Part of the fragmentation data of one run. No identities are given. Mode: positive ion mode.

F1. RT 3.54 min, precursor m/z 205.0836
173.0597/100
77.0994/44
163.0810/41
102.0470/40
189.1139/40
158.0321/34
105.0730/33
196.0855/30
191.0595/29
144.0369/28
113.9632/27
155.0587/27
159.1124/27
158.0096/26
130.0360/26
196.1106/24
203.0698/24
145.0587/23

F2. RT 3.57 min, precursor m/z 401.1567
272.1445/100
173.0726/61
274.1395/52
168.0742/51
361.0215/50
365.1186/49
219.1017/48
382.2261/48
230.1169/47
399.1866/47
309.0753/46
133.1089/44
189.1029/44
189.2452/44
367.1908/44
383.0748/44
123.0449/43
174.0755/43

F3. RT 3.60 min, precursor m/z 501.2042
501.2111/100
499.1918/63
425.6870/47
199.0961/41
374.1871/40
407.2192/36
434.8814/36
209.1580/35
314.1034/34
497.7079/33
438.1667/32
223.1390/32
483.2499/32
375.0771/31
209.1880/30
169.0832/28
228.1198/28
255.1122/28

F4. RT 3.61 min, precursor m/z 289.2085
170.1538/100
289.2103/37
171.1589/14
191.0708/8
265.0886/7
175.9691/7
287.1584/6
251.0499/6
95.0827/6
156.1091/6
76.8742/6
228.0628/6
271.1209/5
170.1149/5
189.0567/5
259.0408/5
258.1030/5
193.1481/4

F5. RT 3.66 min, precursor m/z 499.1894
499.1932/100
283.1523/8
209.1537/7
320.9487/6
456.9417/6
391.6626/6
497.1674/6
166.0919/5
474.9122/5
436.8599/5
181.1260/5
381.0800/5
226.0475/5
253.1434/5
282.1476/5
338.1974/5
474.2445/5
315.0816/5

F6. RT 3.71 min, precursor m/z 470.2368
470.2398/100
467.2628/24
296.1513/19
442.7908/18
468.2513/18
413.1448/16
425.1984/16
430.2120/16
437.7417/15
176.0878/14
169.0159/14
188.1109/14
267.1599/14
349.1108/14
467.2199/14
102.0913/14
333.1900/14
416.1643/14

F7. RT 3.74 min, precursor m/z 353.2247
353.2285/100
351.1742/56
351.2072/44
165.0316/36
301.0836/35
181.0884/33
120.0821/32
125.1265/31
234.0745/30
293.0973/30
142.0613/29
243.0942/28
280.1517/28
291.1819/28
98.9743/28
155.1086/28
336.1979/26
325.9600/25

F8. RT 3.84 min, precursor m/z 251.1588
251.1584/100
249.1510/29
119.0875/19
171.1135/17
211.9814/16
218.1930/15
147.9816/14
211.0898/14
249.0862/14
249.1117/12
234.1600/11
184.1765/9
243.9674/8
187.1162/8
213.0986/6
192.0628/6

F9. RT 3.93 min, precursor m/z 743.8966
743.9058/100
741.4275/33
731.2366/16
658.0358/15
740.3801/14
297.1185/13
371.0717/12
279.1036/12
204.0700/12
345.1509/11
461.1551/11
727.3182/11
505.1561/11
457.1759/10
741.0433/10
366.1308/10
427.2002/10
187.0753/10

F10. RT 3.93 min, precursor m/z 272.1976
238.0686/100
117.0395/94
171.0692/84
155.0889/81
215.1372/79
270.1519/76
139.0764/73
101.0564/69
206.0566/69
206.1080/69
121.0723/68
191.0407/63
141.0668/61
172.0807/61
129.0532/60
143.0263/55
198.1035/55
223.0947/55

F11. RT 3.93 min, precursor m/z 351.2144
349.1937/100
351.2131/84
349.1596/71
216.1807/38
136.0440/34
190.1120/34
285.1143/34
115.0775/33
332.0797/32
333.2123/32
105.8787/32
289.1336/31
343.1017/31
196.0637/29
187.0263/28
229.1133/28
235.0885/28
317.3221/28

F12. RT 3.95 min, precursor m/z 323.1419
321.1592/100
175.1755/39
203.1101/37
159.1354/34
199.1049/34
321.1270/34
211.1071/34
264.9949/34
285.1446/34
185.9228/33
89.1164/32
210.1171/32
131.0507/31
305.2079/31
238.0103/30
217.1329/30
247.1299/29
119.0832/28

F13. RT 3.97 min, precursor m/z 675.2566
151.0371/100
313.0908/50
553.6554/34
515.5339/32
437.2431/30
143.1144/29
314.0924/29
405.1982/29
566.3204/29
181.0458/28
189.1254/28
96.0460/27
152.0404/27
163.1095/26
391.1747/26
313.2544/24
386.1325/24
520.2809/24

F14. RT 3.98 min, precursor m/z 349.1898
291.1212/100
134.0825/87
292.1954/87
287.0704/85
137.0977/82
145.0784/82
192.0904/82
331.0723/75
99.0457/73
192.0628/70
314.1393/70
301.2050/68
271.1016/67
347.1726/67
312.2196/65
195.1007/63
332.1706/60
339.1390/60

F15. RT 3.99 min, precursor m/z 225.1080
223.0904/100
153.0880/46
99.0479/44
180.1260/44
119.0856/43
209.1153/41
209.1600/40
133.0981/39
137.0747/37
141.9645/37
127.0750/35
209.0046/35
205.1039/34
223.1366/34
225.1117/34
191.1430/32
175.1442/29
209.0852/26

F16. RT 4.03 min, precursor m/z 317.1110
317.1142/100
149.0538/14
107.0475/12
125.1533/11
146.0195/11
168.0600/10
158.0175/10
291.0397/10
302.1139/10
155.0963/9
279.1553/9
118.8834/9
177.0110/9
194.0732/9
297.1458/9
205.1176/8
98.9716/7
112.9649/7

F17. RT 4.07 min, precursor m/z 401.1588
383.1446/100
282.0775/36
399.3056/36
341.0898/33
156.0546/31
192.0462/31
139.0717/30
316.1213/30
384.2065/29
347.1839/28
249.1427/27
323.1384/27
151.0480/26
399.2384/26
385.1317/26
241.1433/24
401.1567/24
286.0830/24

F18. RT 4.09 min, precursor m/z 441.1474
441.1530/100
439.2736/17
439.1745/15
439.2287/15
124.0781/14
193.0892/9
163.7967/9
363.1326/9
171.1137/8
279.1638/8
394.1607/8
396.1627/8
235.1634/8
405.2307/8
144.0853/8
232.1271/8
363.7435/8
424.2316/8

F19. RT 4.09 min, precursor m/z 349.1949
349.1979/100
347.1835/56
254.1094/19
132.0827/18
306.6878/17
334.3073/17
347.1516/16
199.1051/16
217.0862/15
244.8544/15
337.6601/15
91.9820/14
277.1422/14
316.1394/14
127.1184/13
275.0818/13
121.8599/13
167.0941/13

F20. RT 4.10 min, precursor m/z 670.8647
641.6182/100
669.2297/93
581.9155/90
353.2072/89
623.6663/86
267.1640/83
661.6105/80
507.8355/79
337.2141/76
253.1390/69
197.0965/68
667.5111/68
351.1864/66
521.1989/66
626.3981/65
241.1004/63
345.1772/63
347.1659/63

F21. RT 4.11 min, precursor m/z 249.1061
141.0554/100
124.0361/84
151.0728/84
197.1331/80
168.0760/75
233.8561/71
203.1361/70
98.0560/61
145.1002/57
232.0758/57
247.1210/52
224.0655/50
189.1094/25

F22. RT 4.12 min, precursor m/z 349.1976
107.0866/100
302.1494/97
143.1076/95
293.7631/94
105.0674/81
161.0876/75
231.1035/75
138.0575/70
213.1252/69
295.7861/67
135.0502/66
137.0607/66
329.1961/61
347.1695/61
175.1100/56
333.2168/55
312.1288/52
193.1294/48

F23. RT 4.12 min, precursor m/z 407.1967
405.2179/100
405.1833/65
345.0889/61
108.0589/60
367.1035/57
197.0213/56
326.7917/54
295.0780/51
122.8486/50
125.0223/50
341.2542/50
404.7144/49
216.0935/48
269.1492/48
359.1953/48
196.9878/47
218.1347/47
366.2193/47

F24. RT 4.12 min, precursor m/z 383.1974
381.1911/100
381.2299/85
220.0083/55
183.8637/55
163.0717/54
329.8320/53
130.0617/49
245.1133/45
341.2065/45
195.1317/44
290.2124/44
165.0884/43
303.1604/43
309.1750/42
259.1314/39
221.0783/38
269.1427/38
348.2277/38

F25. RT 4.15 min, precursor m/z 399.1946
397.1817/100
399.1965/77
397.2239/74
352.1646/59
379.6913/59
347.2367/55
342.3361/54
336.0969/54
359.1199/48
143.1099/46
209.1174/46
348.1794/46
282.1618/45
214.9918/42
379.2493/42
396.2424/42
219.0616/41
190.0713/40

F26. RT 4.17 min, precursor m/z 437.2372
435.2742/100
435.2373/66
435.1962/65
247.0706/52
395.1094/45
435.1108/44
357.3789/42
250.1430/41
271.1443/40
417.2136/37
131.0849/36
350.2208/36
423.0598/36
111.0398/35
233.0103/34
285.9823/34
311.1480/34
318.0816/34

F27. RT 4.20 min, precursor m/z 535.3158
518.6032/100
514.6705/99
278.1664/96
533.6661/94
182.1264/88
291.1107/82
498.1301/81
168.0754/79
221.1575/79
513.2897/76
163.1118/75
241.0813/75
532.1879/75
532.3027/75
402.2462/74
319.1433/72
517.2864/72
199.1168/71

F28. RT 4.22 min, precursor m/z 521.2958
521.3005/100
309.1709/29
133.0612/28
519.2838/27
179.0721/26
144.0780/25
467.2104/24
102.0654/23
332.0545/23
229.0833/23
244.1509/23
277.2050/23
446.2665/22
200.1511/21
223.0889/21
345.1696/21
503.2302/21
133.0894/21

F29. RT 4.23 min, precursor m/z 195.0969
195.0984/100
148.0762/11
185.0989/11
186.0696/11
193.0862/11
187.0837/10
165.9025/9
137.0512/9
183.0520/9
190.1178/9
135.0547/9
122.1040/8
154.0992/8
176.0910/8
111.1154/7
185.0719/7
163.0839/7
113.9616/7

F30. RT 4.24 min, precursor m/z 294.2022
294.2050/100
137.0629/16
260.1735/16
163.1834/15
250.0046/14
261.1632/14
161.1355/14
156.0847/13
153.1002/13
196.9708/12
151.0849/12
101.0786/12
97.0651/11
108.9921/11
128.0604/11
101.0606/11
235.1359/11
252.9716/11

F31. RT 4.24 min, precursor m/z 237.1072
237.1107/100
74.9530/24
119.0877/21
122.0556/20
235.1298/20
182.0731/20
195.0981/19
109.0999/18
221.1461/16
137.0116/13
133.0842/10

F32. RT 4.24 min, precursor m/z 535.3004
351.1416/100
285.8478/91
221.1373/73
309.1921/73
323.8655/73
510.2425/73
323.1889/72
495.1460/72
527.2325/72
188.1115/71
233.1624/71
393.1757/71
199.1304/69
321.2168/67
533.7283/67
345.1846/64
381.1972/64
127.0713/63

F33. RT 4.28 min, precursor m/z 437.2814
435.2333/100
437.2849/96
435.2008/76
435.2710/63
435.4764/46
235.1186/39
434.5092/38
307.9929/36
162.1451/35
294.1211/34
400.6560/34
192.0410/33
401.2259/33
421.1585/31
284.1275/31
146.1882/30
105.0653/29
221.1106/29

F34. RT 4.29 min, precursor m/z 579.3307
579.3393/100
577.2037/55
356.3563/42
577.2973/41
576.3168/39
576.8994/37
331.1958/36
315.1210/34
543.5583/34
199.1192/33
356.1572/33
409.1909/33
265.1534/32
337.1011/32
559.2761/32
212.8577/31
336.1878/30
357.1383/30

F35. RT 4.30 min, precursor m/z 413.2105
413.2149/100
411.2739/14
376.2541/10
109.0623/10
251.0974/10
259.0826/10
191.0709/10
194.1537/10
341.6579/9
373.2372/9
256.0926/9
209.1226/9
322.1301/9
168.0807/9
346.1054/9
192.0930/9
252.0697/9
339.8355/9

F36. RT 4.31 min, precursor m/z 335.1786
335.1817/100
333.1613/25
333.2070/25
163.1577/23
294.0591/23
293.1315/19
259.1339/18
131.0893/16
330.3192/16
275.1176/16
167.0644/15
272.1183/15
99.0555/15
117.0007/14
243.0944/14
152.0501/13
303.3190/13
225.1118/13

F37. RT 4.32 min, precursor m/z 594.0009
209.0875/100
591.3352/88
281.1322/84
365.1411/82
391.1743/80
363.1813/78
85.9212/73
335.2083/73
391.2570/69
81.9607/65
356.6977/65
451.2160/65
353.1841/63
371.1674/63
526.2905/62
409.1821/61
523.3768/61
248.1383/60

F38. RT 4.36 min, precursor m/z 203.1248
176.2095/100
203.1284/100
185.1173/89
178.9867/84
186.1182/70
196.1277/59

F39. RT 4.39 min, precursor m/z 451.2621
451.2649/100
449.2496/38
145.0520/25
112.9968/24
226.7605/23
301.7061/22
433.2519/21
318.1063/20
251.1544/20
203.1556/18
263.1934/18
251.1228/18
337.1078/18
410.9398/18
431.2374/18
131.0006/18
330.0953/18
337.1992/18

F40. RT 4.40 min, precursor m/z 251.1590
251.1622/100
249.1483/15
233.1470/13
126.9500/11
165.1290/10
169.0007/10
249.0977/9
191.1069/9
229.9940/9
175.1413/9
208.1390/9
207.0980/7
234.1601/7
235.1663/7
108.0691/7
137.0581/6
149.1023/6
83.0238/5

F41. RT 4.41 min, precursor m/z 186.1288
163.1137/100
186.1321/75
145.1043/57
131.0871/30
127.0957/29
170.0814/29
118.9681/28
146.1022/27
153.1273/27
98.9685/20
102.0333/17
164.1126/14
145.1791/11
164.1381/9

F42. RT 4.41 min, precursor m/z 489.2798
261.1077/100
487.2316/29
251.1600/21
473.2401/19
239.0678/18
369.2683/18
250.8264/18
121.0701/16
262.1098/16
457.2570/16
257.1099/15
221.1371/15
267.2061/15
346.0539/15
183.0949/14
191.0728/14
239.9796/14
163.0434/14

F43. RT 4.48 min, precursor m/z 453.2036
453.2090/100
451.2643/73
348.1635/11
251.1352/11
366.1001/11
335.1841/10
237.1480/10
415.2597/10
351.1819/10
169.0161/10
248.8159/10
194.9865/9
419.2155/9
163.1475/9
275.1440/9
393.2250/9
197.9605/9
243.1595/9

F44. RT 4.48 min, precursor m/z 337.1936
337.1974/100
311.0520/23
335.2218/13
273.0975/13
320.1718/12
289.0801/12
243.1781/11
310.2634/11
334.0192/11
189.1280/11
335.1541/11
154.0865/10
279.0635/10
259.8584/10
311.0808/9
209.0788/9
252.7875/9
99.0555/8

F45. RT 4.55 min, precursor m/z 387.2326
387.2348/100
325.1775/26
194.0734/24
315.0888/23
245.1350/22
171.0978/22
151.0334/21
303.2187/20
357.1303/20
194.0928/19
199.1287/19
227.1240/19
217.0831/19
260.0672/19
105.0835/18
137.0651/18
165.9176/18
357.3184/18

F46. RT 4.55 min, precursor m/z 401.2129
217.1417/100
401.2163/88
245.1386/79
289.1683/59
121.0657/56
362.0596/56
213.1125/54
347.1877/54
399.3061/54
180.0802/52
336.1983/52
387.2792/52
239.0801/51
195.0701/49
384.2066/49
134.1747/46
295.9977/46
153.1246/44

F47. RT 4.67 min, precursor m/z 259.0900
259.0909/100
189.8732/41
203.1071/38
257.2373/36
154.9426/35
114.0931/34
210.1047/34
107.0842/32
203.0844/30
248.1131/30
95.0808/28
139.0763/27
257.0139/25
257.1767/23

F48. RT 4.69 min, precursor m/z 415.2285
415.2311/100
227.1234/15
397.2180/15
125.0993/10
97.0982/9
167.0663/8
228.1199/8
413.3595/7
143.1061/7
171.1063/6
260.9600/6
303.1963/6
217.1443/5
227.0180/5
252.0538/5
120.9451/5
188.0428/5
106.0732/5

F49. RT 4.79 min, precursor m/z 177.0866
177.0871/100
166.0918/19
139.0175/19
158.1175/19
137.0999/18
155.0739/18
135.0567/17
175.0699/17
138.9988/17
120.8686/16
161.0492/16
157.0206/16
175.1489/15
159.1151/13
175.1278/12
81.9517/12
131.0026/11
158.9696/11

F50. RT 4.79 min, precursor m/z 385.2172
385.2214/100
227.1256/71
383.2437/56
224.0975/44
192.9490/42
137.0611/39
328.9891/35
127.0732/35
175.1463/35
269.1156/35
277.0488/35
322.1406/35
370.1364/33
187.2140/32
107.0780/31
367.1404/31
240.0564/30
383.2152/29

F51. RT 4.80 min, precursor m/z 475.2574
473.2410/100
207.0490/95
117.1233/93
306.7394/88
456.8393/88
263.1122/86
185.1174/85
187.0016/85
195.0587/83
289.1443/81
418.7794/81
225.1236/80
227.1290/80
273.1139/80
279.1631/80
375.1620/80
457.1882/80
130.1588/78

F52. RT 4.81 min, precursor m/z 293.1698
293.1687/100
183.1001/65
177.0878/65
235.1285/63
165.0853/59
123.0389/56
251.1226/53
151.0968/52
107.0492/41
129.9909/40
151.0724/39
219.2112/38
171.1159/37
202.1608/37
264.1077/37
206.1536/35
238.9968/35
160.1340/34

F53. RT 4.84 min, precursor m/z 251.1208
169.1199/100
193.0960/90
237.0871/90
183.0466/85
160.0710/83
144.8628/77
125.0600/75
251.1174/73
249.1448/69
234.0719/67
249.0990/67
124.0825/65
177.9978/63
232.0725/52
161.0066/31

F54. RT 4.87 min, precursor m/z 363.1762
361.1976/100
226.9462/62
311.2003/59
221.0896/58
123.0381/54
347.2198/54
192.1013/49
245.1874/49
305.1521/47
243.0941/46
345.2026/45
211.0608/44
173.0952/43
191.1122/43
205.1119/43
163.1120/42
361.2873/42
171.9893/41

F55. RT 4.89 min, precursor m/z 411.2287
411.2346/100
258.2821/36
409.1736/36
409.2351/35
393.2197/30
311.2351/29
247.0857/28
328.2458/28
127.0373/27
219.7773/27
409.2651/27
392.1311/26
271.0684/25
348.1855/24
151.1090/23
364.2020/23
234.1140/22
375.2545/22

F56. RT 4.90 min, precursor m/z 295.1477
295.1491/100
107.0471/46
293.2164/45
161.1350/42
293.1687/42
169.1298/39
293.1449/38
233.2803/37
277.1846/36
277.1415/33
187.1077/31
258.2469/31
179.1037/30
205.1858/28
117.9930/26
118.0081/24
149.0996/24
181.0829/9

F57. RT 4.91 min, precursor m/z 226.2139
226.2163/100
147.1114/43
193.1635/42
207.1338/36
209.0793/35
97.1004/34
205.0952/32
193.0989/31
180.0778/30
211.1699/26
212.1730/24
123.1156/20
146.9762/20
158.9600/16
184.0390/16
209.1542/14
194.2401/9
139.1142/7

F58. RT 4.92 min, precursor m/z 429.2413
427.1913/100
409.2453/97
427.2659/84
187.0892/74
264.1762/73
272.1123/73
412.2889/73
242.1400/70
365.1495/69
414.1582/69
395.2957/67
109.0958/66
253.1047/66
194.0848/63
371.2066/63
147.0486/62
174.0842/62
181.0889/60

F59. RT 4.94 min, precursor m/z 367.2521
367.2566/100
365.1345/94
365.1892/20
349.1265/19
365.2234/17
235.8138/16
233.1501/13
228.0963/13
183.1381/12
299.0844/12
343.0614/12
364.4193/12
249.1366/11
250.0642/11
337.1298/11
351.2085/11
364.9818/11
182.0703/11

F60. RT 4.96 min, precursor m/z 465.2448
465.2419/100
463.2311/37
463.2664/30
392.2217/23
226.2231/23
227.2309/22
259.1688/21
388.7056/21
462.2750/20
321.1516/20
298.1963/19
463.1854/18
271.2486/18
382.2655/18
250.1770/18
401.1171/18
404.1964/18
386.2804/17

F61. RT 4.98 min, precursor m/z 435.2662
433.2507/100
433.2162/53
113.1066/37
365.2133/35
399.2440/33
416.2498/32
377.1965/31
419.2969/29
223.0856/29
398.1689/29
187.1268/27
197.0123/27
293.1415/27
267.1146/26
284.2878/26
189.0622/26
386.9185/26
249.1110/24

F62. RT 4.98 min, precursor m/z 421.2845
419.2669/100
343.1935/81
191.0406/68
289.0326/63
193.0845/59
403.2008/56
379.2325/55
379.8723/55
116.9403/53
309.0689/50
261.1626/49
240.2314/48
402.2302/48
137.0626/46
376.2732/46
406.1959/46
175.1410/45
419.1665/44

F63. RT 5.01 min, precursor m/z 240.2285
240.2307/100
225.1233/18
165.1234/15
163.0709/14
193.1312/14
108.8751/13
105.0345/11
181.1229/11
221.1512/11
86.0262/10
112.0758/10
99.0533/9
199.0454/9
183.1725/8

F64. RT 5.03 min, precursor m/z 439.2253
439.2310/100
437.2105/33
429.2622/20
261.1973/18
213.0484/17
106.9768/17
153.1314/16
237.1565/16
198.0860/16
365.1827/15
408.8910/14
194.1087/13
436.2763/13
261.1137/13
436.1890/12
293.1578/12
390.1542/12
303.0720/11

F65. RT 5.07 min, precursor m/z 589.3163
587.3097/100
245.1359/73
125.0617/64
319.0786/63
404.2158/61
562.9417/56
144.0512/55
586.2567/55
151.1161/53
333.1787/53
349.1550/53
211.0920/52
165.0798/51
370.1932/51
431.2400/51
143.1044/49
419.2070/49
568.3571/49

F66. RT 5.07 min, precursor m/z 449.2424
447.2632/100
291.1780/55
221.1926/48
426.8205/48
381.7204/47
447.2338/46
381.6932/44
430.1908/42
193.1173/41
446.2144/41
249.1357/40
371.2547/40
137.0553/39
384.1235/39
335.2382/38
313.2322/38
183.0943/37
297.2343/37

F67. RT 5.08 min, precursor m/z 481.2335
479.3309/100
277.1846/93
155.0936/88
119.0852/79
109.0602/78
152.0892/68
237.1754/68
252.1864/68
317.2968/68
370.1785/68
209.1248/66
315.1237/66
245.0999/65
127.0777/62
248.0001/62
267.1568/62
351.1891/56
435.0974/56

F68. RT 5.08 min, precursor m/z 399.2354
399.2347/100
227.1307/60
397.2187/43
321.1553/38
392.2809/36
360.2094/33
225.1146/32
165.0903/30
187.0506/30
381.2162/30
271.1470/29
364.2210/28
397.2630/28
189.1114/27
228.1222/27
245.1435/27
381.2600/27
380.2214/26

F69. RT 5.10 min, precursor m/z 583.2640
140.0474/100
228.1412/100
365.1260/90
135.1169/88
359.2095/88
140.0757/83
230.1659/81
341.3048/81
107.0863/80
341.2717/80
510.2057/78
348.1413/73
508.2609/73
581.3752/73
261.1112/71
449.3028/71
135.0799/69
249.1898/69

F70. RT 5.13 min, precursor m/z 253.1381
253.1403/100
207.9233/34
175.0356/27
179.1395/26
237.1821/24
224.1272/24
213.0895/21
169.9669/20
92.0868/15
251.1570/15
116.9941/3
204.9521/3

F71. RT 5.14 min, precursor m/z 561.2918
543.2702/100
183.1431/84
374.1833/82
397.2108/81
379.1703/80
559.3215/70
448.2355/66
118.0752/62
197.1323/62
199.7961/62
225.0369/61
275.1932/61
367.2585/61
111.0815/60
235.1292/60
271.1470/60
398.2282/60
528.3513/60

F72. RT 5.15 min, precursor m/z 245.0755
245.0786/100
229.1282/15
171.1237/13
171.0612/12
133.0082/12
200.9175/12
218.1017/11
135.0487/10
174.8541/10
243.2371/9
208.1158/9
212.1436/9
176.0656/8
227.2041/8
205.1404/7
207.1722/7
222.1028/7
153.0088/7

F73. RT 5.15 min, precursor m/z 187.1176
187.1172/100
170.0838/43
125.9852/38
145.9329/32
124.0114/30
147.9766/24

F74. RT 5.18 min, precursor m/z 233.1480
233.1503/100
135.1172/34
210.2523/28
144.9539/9

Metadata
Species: Homo sapiens
MS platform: maXis
Study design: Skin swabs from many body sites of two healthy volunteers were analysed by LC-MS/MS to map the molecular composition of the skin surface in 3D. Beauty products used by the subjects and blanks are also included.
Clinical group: healthy
Material: skin swab
Extract: ethanol-water (1:1)
Method: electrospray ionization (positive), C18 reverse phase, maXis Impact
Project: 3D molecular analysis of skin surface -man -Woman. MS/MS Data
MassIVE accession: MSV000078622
